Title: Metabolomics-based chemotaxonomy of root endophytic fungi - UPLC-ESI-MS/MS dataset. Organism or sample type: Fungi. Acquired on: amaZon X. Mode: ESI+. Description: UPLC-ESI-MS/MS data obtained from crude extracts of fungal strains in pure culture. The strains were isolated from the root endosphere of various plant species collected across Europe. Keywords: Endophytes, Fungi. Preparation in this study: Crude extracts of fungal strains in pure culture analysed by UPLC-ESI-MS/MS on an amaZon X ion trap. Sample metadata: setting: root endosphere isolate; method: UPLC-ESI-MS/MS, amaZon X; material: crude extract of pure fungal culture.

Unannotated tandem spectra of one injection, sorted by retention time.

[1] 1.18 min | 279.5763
#Peak m/z, norm. int.
121.149, 158
149.039, 217
163.151, 142
191.008, 137
208.080, 604
209.095, 271
219.005, 999
219.100, 127
220.126, 427
220.827, 136
247.096, 130
260.044, 242
260.949, 162
264.038, 207

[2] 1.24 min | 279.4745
#Peak m/z, norm. int.
135.130, 198
167.058, 290
177.100, 413
191.104, 331
208.105, 603
209.033, 567
219.026, 999
220.026, 679
237.079, 276
260.224, 189
261.215, 451
261.994, 204
263.137, 200
264.245, 193

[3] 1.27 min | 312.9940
#Peak m/z, norm. int.
109.076, 999
111.058, 326
151.098, 435
164.179, 369
172.218, 347
218.947, 741
251.043, 637
257.257, 734
268.983, 651
275.094, 359
293.074, 368
294.115, 634
295.038, 340
297.876, 454

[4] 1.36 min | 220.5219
#Peak m/z, norm. int.
119.116, 300
121.104, 999
157.194, 361
159.158, 347
163.125, 480
188.959, 313
191.072, 302
195.953, 483
199.071, 384
200.984, 707
203.986, 493
209.241, 349
212.102, 794
217.945, 347

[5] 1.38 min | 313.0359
#Peak m/z, norm. int.
109.066, 186
114.131, 233
219.020, 351
237.160, 225
239.183, 206
251.066, 357
253.042, 179
257.234, 348
269.047, 999
293.153, 225
294.025, 161
295.049, 253
300.018, 238
310.117, 154

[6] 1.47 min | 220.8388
#Peak m/z, norm. int.
121.143, 242
139.116, 326
149.178, 266
160.907, 390
162.084, 209
174.990, 258
190.966, 999
193.156, 287
199.991, 301
201.016, 472
203.887, 575
205.065, 798
208.904, 616
219.046, 571

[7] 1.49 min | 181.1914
#Peak m/z, norm. int.
139.081, 999
150.944, 53
160.900, 126
161.917, 65
162.979, 66

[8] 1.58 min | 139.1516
#Peak m/z, norm. int.
118.958, 999

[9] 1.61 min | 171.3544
#Peak m/z, norm. int.
124.959, 379
132.928, 216
138.928, 214
141.027, 343
150.945, 999
151.078, 252
152.054, 267
153.097, 802
155.178, 212

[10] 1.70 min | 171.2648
#Peak m/z, norm. int.
125.022, 290
128.147, 300
130.961, 535
141.018, 184
145.927, 185
150.965, 999
168.960, 193

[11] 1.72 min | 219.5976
#Peak m/z, norm. int.
121.926, 372
135.101, 530
153.991, 345
154.928, 378
159.022, 347
162.959, 343
174.008, 499
176.921, 683
177.928, 395
183.094, 566
190.981, 999
191.178, 491
194.910, 428

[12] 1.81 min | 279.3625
#Peak m/z, norm. int.
131.114, 205
135.163, 229
165.062, 165
177.017, 205
181.112, 297
191.130, 227
207.036, 171
208.080, 767
218.989, 999
219.954, 166
236.963, 162
237.967, 210
241.033, 165
259.971, 196

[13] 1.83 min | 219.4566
#Peak m/z, norm. int.
121.108, 999
127.959, 601
137.116, 625
175.959, 603
178.951, 940
180.022, 687
199.906, 760
203.227, 762
204.960, 463
206.990, 456

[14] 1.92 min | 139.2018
#Peak m/z, norm. int.
118.927, 863
129.486, 999

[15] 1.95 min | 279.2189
#Peak m/z, norm. int.
109.069, 293
137.102, 253
149.037, 267
154.051, 230
163.110, 238
181.045, 278
191.079, 257
208.098, 901
209.128, 479
218.992, 999
220.105, 254
232.976, 289
259.119, 408
261.070, 288

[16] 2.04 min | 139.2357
#Peak m/z, norm. int.
119.053, 999
121.865, 905
136.865, 475

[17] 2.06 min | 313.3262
#Peak m/z, norm. int.
103.070, 316
109.141, 485
123.132, 330
161.084, 363
238.782, 442
239.208, 423
257.177, 754
261.120, 488
269.100, 527
293.061, 292
294.204, 438
295.183, 999
295.810, 288
298.075, 348

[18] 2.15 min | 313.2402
#Peak m/z, norm. int.
109.123, 422
161.029, 434
191.001, 480
219.081, 506
237.247, 465
239.226, 310
253.150, 514
257.218, 999
267.194, 304
293.018, 271
294.037, 363
295.178, 889
296.029, 291
296.983, 307

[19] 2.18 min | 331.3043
#Peak m/z, norm. int.
177.927, 34
219.070, 110
237.197, 31
238.199, 31
257.264, 42
295.093, 47
311.221, 112
312.132, 61
313.271, 999

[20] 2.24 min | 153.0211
#Peak m/z, norm. int.
109.992, 254
111.052, 99
117.066, 119
128.025, 999
133.021, 78
135.135, 406
150.975, 123

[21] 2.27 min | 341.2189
#Peak m/z, norm. int.
265.190, 594
296.084, 314
298.009, 294
302.994, 340
311.874, 373
313.304, 284
313.743, 465
321.081, 862
321.299, 328
322.088, 498
322.948, 999
324.189, 386
329.173, 325
337.962, 530

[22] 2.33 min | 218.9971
#Peak m/z, norm. int.
133.115, 361
135.116, 864
171.044, 814
172.921, 269
174.020, 482
189.115, 365
191.142, 999
197.021, 275
198.084, 280

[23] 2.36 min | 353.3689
#Peak m/z, norm. int.
182.178, 48
190.010, 61
215.008, 85
219.026, 119
292.204, 49
306.101, 48
307.088, 999
307.357, 46
308.119, 81
334.080, 284
335.171, 96
336.111, 94
336.860, 65
338.263, 48

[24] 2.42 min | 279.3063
#Peak m/z, norm. int.
107.122, 178
121.147, 155
149.152, 275
169.008, 201
177.164, 218
187.145, 163
191.043, 427
207.044, 272
208.094, 908
219.026, 999
220.045, 410
260.129, 352
261.118, 335
264.109, 162

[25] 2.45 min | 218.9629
#Peak m/z, norm. int.
100.025, 268
107.080, 332
115.049, 441
128.147, 287
129.040, 462
138.834, 280
173.178, 335
175.987, 355
189.074, 596
190.958, 999
196.876, 301
197.990, 269
199.241, 285
200.980, 491

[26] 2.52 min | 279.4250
#Peak m/z, norm. int.
135.026, 199
149.086, 226
166.975, 148
173.083, 160
177.058, 124
191.001, 123
206.970, 128
208.061, 555
209.088, 337
219.008, 999
220.059, 342
231.936, 155
260.110, 153
263.038, 122

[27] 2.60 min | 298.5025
#Peak m/z, norm. int.
201.208, 76
262.153, 106
280.189, 999
281.153, 100

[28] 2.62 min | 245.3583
#Peak m/z, norm. int.
120.031, 312
129.962, 248
145.028, 324
145.185, 209
163.996, 301
187.186, 332
199.061, 503
199.969, 450
207.059, 434
217.130, 999
226.144, 362
227.104, 973
229.051, 477
235.953, 214

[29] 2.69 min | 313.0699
#Peak m/z, norm. int.
103.047, 263
109.069, 444
133.157, 199
165.114, 226
219.052, 999
221.164, 219
236.080, 254
251.966, 204
264.837, 202
267.082, 251
269.074, 303
293.097, 345
293.908, 213
295.031, 376

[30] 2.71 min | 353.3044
#Peak m/z, norm. int.
191.055, 31
219.096, 130
307.100, 999
308.118, 130
334.132, 67
335.167, 90
336.141, 30

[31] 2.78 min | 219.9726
#Peak m/z, norm. int.
121.163, 192
148.965, 74
149.140, 129
158.928, 75
161.100, 301
162.897, 64
170.967, 76
175.030, 77
190.896, 112
191.078, 72
198.130, 105
201.017, 82
202.137, 999
209.115, 93

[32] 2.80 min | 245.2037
#Peak m/z, norm. int.
120.117, 999
159.054, 218
163.121, 284
197.042, 252
199.070, 362
207.000, 619
209.082, 217
216.972, 289
219.928, 207
221.753, 303
225.115, 534
226.116, 247
227.089, 622
235.741, 223

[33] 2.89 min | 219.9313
#Peak m/z, norm. int.
110.991, 200
121.128, 158
159.109, 142
161.097, 806
176.925, 123
189.960, 244
191.010, 330
192.025, 145
199.953, 193
201.105, 129
202.096, 999
207.998, 140

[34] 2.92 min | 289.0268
#Peak m/z, norm. int.
134.066, 185
157.049, 203
163.094, 168
173.084, 208
175.071, 386
188.053, 171
206.926, 181
241.037, 217
244.102, 177
253.054, 166
261.118, 405
266.040, 164
269.211, 557
271.064, 999

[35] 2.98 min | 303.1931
#Peak m/z, norm. int.
255.149, 77
257.026, 58
264.120, 69
265.127, 249
273.105, 51
278.835, 51
280.784, 291
281.828, 41
282.076, 42
283.090, 500
284.103, 259
285.110, 999
286.046, 90
286.211, 48

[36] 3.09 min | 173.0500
#Peak m/z, norm. int.
125.181, 234
140.903, 757
148.912, 653
153.176, 999

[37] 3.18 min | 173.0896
#Peak m/z, norm. int.
126.990, 419
130.999, 999
140.985, 391
148.944, 990
153.122, 759
154.906, 315
155.881, 283

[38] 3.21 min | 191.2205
#Peak m/z, norm. int.
112.991, 73
144.962, 168
147.147, 126
149.866, 100
154.085, 96
161.147, 76
162.086, 105
171.802, 83
173.052, 999
173.219, 140
173.991, 155
176.892, 95

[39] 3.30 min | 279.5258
#Peak m/z, norm. int.
109.128, 183
121.104, 120
167.046, 234
177.051, 185
191.075, 163
208.125, 444
219.029, 999
219.942, 344
243.945, 147
252.829, 124
260.049, 309
261.046, 122
262.052, 197
263.950, 131

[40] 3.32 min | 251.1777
#Peak m/z, norm. int.
151.097, 96
173.013, 241
174.991, 105
176.214, 87
215.082, 418
220.969, 177
221.949, 111
226.818, 151
231.047, 249
231.239, 153
232.075, 999
233.097, 416
236.023, 216
241.040, 101

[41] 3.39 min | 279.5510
#Peak m/z, norm. int.
121.034, 178
149.068, 101
151.108, 121
181.008, 128
190.995, 137
208.146, 278
219.026, 999
220.034, 227
233.950, 125
247.112, 114
260.068, 128
261.055, 125
262.065, 139
264.088, 174

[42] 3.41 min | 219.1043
#Peak m/z, norm. int.
159.120, 513
173.001, 809
175.943, 999
191.019, 833
198.835, 629
199.088, 792
201.055, 402
201.994, 523

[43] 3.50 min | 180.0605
#Peak m/z, norm. int.
152.053, 140
159.992, 999
160.169, 688
160.976, 413
161.991, 133
163.041, 302
166.053, 496
177.897, 261

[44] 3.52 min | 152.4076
#Peak m/z, norm. int.
127.974, 999
133.172, 175
137.991, 318

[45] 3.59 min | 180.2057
#Peak m/z, norm. int.
110.061, 68
112.072, 247
119.053, 82
138.074, 73
151.992, 113
152.135, 78
160.002, 487
161.032, 266
162.080, 999
162.838, 73
170.046, 121
176.961, 68

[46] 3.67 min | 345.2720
#Peak m/z, norm. int.
169.076, 153
170.056, 31
307.108, 51
313.060, 999
314.077, 141
327.130, 241
327.297, 31
328.075, 43

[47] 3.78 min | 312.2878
#Peak m/z, norm. int.
117.083, 73
145.056, 715
145.985, 32
174.996, 33
177.030, 999
178.054, 89
188.036, 637
189.021, 57

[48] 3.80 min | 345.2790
#Peak m/z, norm. int.
299.041, 63
300.928, 73
301.980, 72
307.129, 166
308.005, 69
309.015, 70
312.060, 69
313.056, 999
314.038, 303
317.085, 87
325.190, 80
326.048, 264
327.165, 682
328.042, 87

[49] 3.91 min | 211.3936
#Peak m/z, norm. int.
103.084, 315
126.142, 323
138.110, 441
139.081, 366
151.133, 314
167.057, 999
168.960, 310
181.178, 967
191.046, 503
191.878, 485
192.202, 642
193.057, 571
193.885, 538
200.084, 418

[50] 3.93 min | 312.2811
#Peak m/z, norm. int.
145.077, 757
177.045, 999
181.106, 190
188.045, 623
189.102, 208
199.083, 341
218.992, 478
253.110, 255
266.963, 187
284.052, 160
293.041, 455
293.268, 179
294.069, 444
295.104, 235

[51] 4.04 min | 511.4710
#Peak m/z, norm. int.
423.241, 221
446.960, 150
449.281, 340
463.022, 250
466.011, 170
467.165, 999
467.361, 156
468.239, 179
492.219, 251
493.171, 256
494.068, 270
494.805, 149
495.152, 174
496.710, 214

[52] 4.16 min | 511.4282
#Peak m/z, norm. int.
313.075, 384
447.980, 414
451.870, 385
461.334, 400
465.959, 580
467.266, 999
471.911, 368
476.022, 890
481.091, 472
483.976, 432
485.664, 623
492.066, 683
493.060, 410
494.109, 554

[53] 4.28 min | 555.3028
#Peak m/z, norm. int.
328.085, 300
393.803, 271
425.165, 535
449.243, 273
491.187, 622
511.181, 999
518.908, 265
520.037, 295
523.274, 264
536.210, 265
537.179, 459
539.061, 277
539.239, 298
544.241, 286

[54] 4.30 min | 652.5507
#Peak m/z, norm. int.
227.059, 65
244.077, 686
245.148, 84
267.184, 38
296.158, 37
381.246, 56
409.223, 104
440.182, 999
441.262, 153
539.647, 44
581.991, 43
614.762, 38
615.128, 51
620.835, 41

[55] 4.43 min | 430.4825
#Peak m/z, norm. int.
310.144, 269
339.026, 193
365.904, 276
367.071, 275
369.139, 238
371.918, 186
377.008, 180
382.293, 189
393.945, 260
411.125, 231
412.271, 999
413.224, 630
414.172, 286
428.282, 242

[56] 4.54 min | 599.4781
#Peak m/z, norm. int.
493.178, 356
511.132, 372
538.028, 569
552.987, 537
555.141, 999
557.062, 350
563.076, 336
568.584, 331
575.633, 373
579.966, 464
581.805, 381
584.041, 411
587.022, 335
588.801, 372

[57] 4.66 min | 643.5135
#Peak m/z, norm. int.
387.026, 520
441.141, 783
447.137, 738
472.278, 688
517.036, 530
581.179, 830
584.239, 999
604.999, 571
606.092, 793
607.047, 695
609.000, 636
624.143, 953
630.055, 666
630.788, 845

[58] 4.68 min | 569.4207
#Peak m/z, norm. int.
524.116, 577
524.901, 411
531.978, 555
533.063, 701
533.814, 403
537.032, 503
548.990, 417
549.984, 582
550.412, 371
550.991, 999
551.351, 516
551.988, 467
553.066, 574
560.154, 646

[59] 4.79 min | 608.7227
#Peak m/z, norm. int.
296.167, 101
528.945, 76
556.728, 82
560.944, 76
563.114, 86
564.074, 65
571.137, 72
589.038, 142
589.558, 112
590.108, 136
591.266, 999
592.226, 191
599.168, 82
601.634, 76

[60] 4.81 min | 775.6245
#Peak m/z, norm. int.
303.136, 264
493.227, 340
538.275, 273
619.209, 287
643.348, 403
669.391, 524
687.342, 329
688.351, 257
729.162, 429
731.367, 999
732.366, 833
755.336, 401
755.932, 363
756.413, 383

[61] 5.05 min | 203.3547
#Peak m/z, norm. int.
105.103, 200
107.127, 94
119.112, 633
121.130, 239
123.158, 166
131.014, 56
133.116, 592
144.052, 31
145.126, 278
147.077, 706
159.133, 180
161.118, 999
173.183, 58
175.122, 775

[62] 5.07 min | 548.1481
#Peak m/z, norm. int.
191.959, 175
198.015, 207
276.047, 290
306.165, 172
342.107, 190
386.824, 158
447.312, 196
511.230, 351
511.911, 164
517.283, 177
528.285, 343
529.065, 506
530.166, 999
531.209, 202

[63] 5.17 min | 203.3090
#Peak m/z, norm. int.
109.150, 186
119.101, 400
121.153, 254
123.161, 191
133.090, 428
145.113, 539
147.123, 999
159.156, 303
161.065, 888
175.135, 372
178.892, 236
183.992, 298
186.952, 390
194.022, 174

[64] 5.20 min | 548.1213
#Peak m/z, norm. int.
486.127, 505
489.159, 358
501.001, 341
502.122, 426
503.350, 380
503.914, 376
506.252, 511
511.148, 444
517.157, 775
517.692, 574
528.214, 999
529.114, 856
530.244, 779
531.008, 496

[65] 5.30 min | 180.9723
#Peak m/z, norm. int.
107.113, 317
135.082, 340
139.083, 476
161.053, 332
162.985, 724
169.116, 821
177.072, 999

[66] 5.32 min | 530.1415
#Peak m/z, norm. int.
229.157, 999
230.089, 110
274.087, 294
276.036, 155
292.041, 135
302.160, 378
376.184, 596
493.166, 133
494.092, 121
510.110, 155
511.139, 160
512.144, 511
513.245, 126
520.192, 142

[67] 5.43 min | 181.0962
#Peak m/z, norm. int.
139.133, 999
150.803, 464
160.461, 749
160.916, 589
162.959, 716
168.491, 779
170.397, 641
171.741, 647

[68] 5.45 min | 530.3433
#Peak m/z, norm. int.
229.126, 999
279.149, 399
302.086, 516
376.194, 467
468.136, 415
494.009, 364
504.770, 313
511.092, 732
512.029, 282
512.243, 316
513.082, 723
514.227, 453
520.266, 338
523.636, 403

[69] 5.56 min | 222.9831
#Peak m/z, norm. int.
107.081, 58
109.148, 155
119.129, 88
121.097, 59
122.041, 70
123.128, 199
133.092, 114
147.109, 99
149.174, 187
161.110, 232
163.180, 999
164.150, 55
203.168, 625
205.170, 84

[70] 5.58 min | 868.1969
#Peak m/z, norm. int.
378.333, 397
379.323, 99
396.311, 81
412.344, 65
414.322, 235
720.411, 130
721.422, 101
722.409, 999
723.406, 365
724.375, 106
850.409, 390
850.576, 72
851.415, 192
866.440, 290

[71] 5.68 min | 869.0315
#Peak m/z, norm. int.
380.359, 83
398.330, 98
414.330, 272
416.376, 139
706.397, 133
720.413, 123
722.403, 965
723.402, 344
724.434, 999
725.385, 121
850.470, 450
851.465, 191
866.490, 711
867.462, 201

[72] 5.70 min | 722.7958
#Peak m/z, norm. int.
378.318, 267
396.277, 140
414.314, 389
415.305, 147
576.357, 999
577.333, 448
578.337, 167
659.069, 129
659.949, 102
685.130, 128
703.891, 104
704.378, 905
705.432, 185
720.406, 214

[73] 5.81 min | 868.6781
#Peak m/z, norm. int.
380.358, 61
398.400, 716
399.331, 201
560.388, 79
561.408, 43
706.458, 999
706.684, 73
707.421, 396
708.435, 123
722.443, 935
722.765, 53
723.388, 488
724.433, 110
866.517, 41

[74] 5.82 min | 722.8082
#Peak m/z, norm. int.
380.295, 77
381.333, 43
398.344, 378
399.389, 91
560.349, 999
561.327, 346
562.318, 62
704.394, 236
705.448, 52
715.233, 34

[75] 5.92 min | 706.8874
#Peak m/z, norm. int.
380.358, 60
398.311, 364
399.315, 109
560.332, 999
561.326, 643
562.377, 108

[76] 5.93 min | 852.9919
#Peak m/z, norm. int.
398.342, 165
399.266, 74
560.285, 49
706.410, 999
707.419, 478
708.438, 116

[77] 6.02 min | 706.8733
#Peak m/z, norm. int.
380.343, 57
398.333, 318
399.335, 95
560.390, 999
561.354, 380
562.328, 60
704.447, 69

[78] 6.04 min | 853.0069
#Peak m/z, norm. int.
398.372, 282
399.323, 61
706.469, 999
706.672, 96
707.394, 481
708.372, 104

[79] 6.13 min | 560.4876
#Peak m/z, norm. int.
366.344, 106
377.053, 64
380.309, 153
398.318, 999
399.301, 199
498.130, 57
514.067, 75
523.171, 65
527.566, 64
540.465, 64
541.055, 124
542.253, 84
543.189, 89
543.398, 73

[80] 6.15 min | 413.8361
#Peak m/z, norm. int.
143.087, 143
157.145, 215
171.163, 158
183.058, 284
195.138, 168
209.120, 232
251.143, 237
382.274, 511
394.203, 473
395.237, 142
396.277, 999
397.232, 346
410.309, 185
412.296, 430

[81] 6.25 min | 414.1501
#Peak m/z, norm. int.
197.049, 45
199.061, 44
213.101, 41
311.033, 59
337.048, 34
358.186, 39
369.041, 48
373.994, 36
394.250, 108
395.246, 68
396.292, 999
397.292, 402
398.312, 83
412.265, 648

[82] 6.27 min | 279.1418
#Peak m/z, norm. int.
123.088, 187
135.100, 321
149.098, 296
207.023, 187
208.039, 489
209.049, 214
219.052, 999
246.147, 210
247.191, 195
259.012, 373
260.074, 238
261.020, 270
262.084, 156
266.178, 198

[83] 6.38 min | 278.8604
#Peak m/z, norm. int.
121.120, 213
135.025, 180
149.091, 223
167.057, 247
191.127, 285
205.038, 286
208.097, 836
209.038, 254
219.074, 999
233.078, 259
259.062, 532
260.198, 222
261.069, 180
263.941, 312

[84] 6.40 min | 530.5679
#Peak m/z, norm. int.
229.132, 305
398.339, 999
399.398, 297
470.224, 261
483.934, 293
486.103, 196
493.179, 232
494.941, 236
503.519, 205
511.139, 448
512.187, 283
513.129, 367
514.012, 223
517.847, 253

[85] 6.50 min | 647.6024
#Peak m/z, norm. int.
500.329, 79
557.329, 242
558.302, 88
575.331, 74
585.314, 201
601.364, 175
602.415, 84
603.308, 999
604.284, 321
611.270, 93
619.336, 152
620.374, 66
629.292, 859
630.245, 319

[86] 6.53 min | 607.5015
#Peak m/z, norm. int.
322.225, 32
476.228, 142
571.296, 30
589.281, 999
590.267, 343
591.278, 54

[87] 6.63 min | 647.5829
#Peak m/z, norm. int.
482.034, 86
483.114, 85
500.386, 82
557.314, 279
585.286, 165
601.301, 174
602.278, 92
603.292, 999
604.285, 389
605.276, 103
611.301, 102
619.333, 189
629.280, 925
630.290, 242

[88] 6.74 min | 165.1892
#Peak m/z, norm. int.
136.053, 999

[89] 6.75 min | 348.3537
#Peak m/z, norm. int.
233.034, 41
276.085, 38
276.949, 72
277.717, 98
277.934, 70
278.226, 80
279.002, 92
279.280, 51
280.708, 81
281.003, 59
282.691, 82
306.987, 999
307.851, 222
328.301, 51

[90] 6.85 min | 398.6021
#Peak m/z, norm. int.
126.171, 673
135.099, 718
157.051, 879
183.064, 630
185.137, 696
212.092, 552
239.034, 502
253.164, 645
327.267, 999
328.370, 574
354.196, 706
380.329, 687
382.259, 861
383.217, 484

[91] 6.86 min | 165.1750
#Peak m/z, norm. int.
147.165, 999
